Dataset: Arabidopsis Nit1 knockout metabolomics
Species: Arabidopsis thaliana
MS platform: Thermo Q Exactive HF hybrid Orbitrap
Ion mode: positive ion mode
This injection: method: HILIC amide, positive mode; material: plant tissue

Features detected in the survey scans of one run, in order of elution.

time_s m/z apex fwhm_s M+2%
309 254.0848 7.8e6 4 4
309 416.1379 7.0e6 4 -
309 132.0479 5.2e6 4 -
309 130.0501 3.4e6 4 -
309 454.1713 2.0e6 4 -
309 208.0828 1.5e6 4 -
309 370.1356 1.3e6 3 -
309 158.0913 1.3e6 4 -
309 353.1713 4.6e6 4 -
309 379.2079 1.8e6 4 -
309 481.1350 1.7e6 2 -
309 204.0876 1.4e6 3 -
309 124.1123 1.4e6 3 -
309 513.1197 1.2e6 3 -
310 116.0710 4.1e6 2 -
310 272.1132 6.7e6 10 -
310 162.0551 5.6e6 4 -
310 118.0653 2.6e6 16 -
311 423.1801 8.9e6 4 5
311 293.1169 3.2e6 4 -
311 325.1762 1.9e6 3 -
311 308.1330 1.4e6 8 -
311 102.1279 4.7e6 4 -
311 506.1663 3.7e6 3 5
312 326.1238 1.6e6 4 -
312 73.0649 1.3e6 4 -
312 520.3405 1.1e6 3 -
313 457.2073 3.7e6 4 -
313 191.1432 3.4e6 3 -
313 135.1017 2.4e6 4 -
313 209.1539 2.3e6 4 -
313 474.2341 2.2e6 3 -
313 133.1013 1.9e6 3 -
313 319.1361 1.4e6 4 -
313 130.0501 3.2e6 2 -
313 297.1548 3.0e6 12 -
313 420.2233 1.3e6 4 -
313 525.3642 1.3e6 6 -
313 163.0604 1.2e6 8 -
313 73.0649 2.5e6 2 -
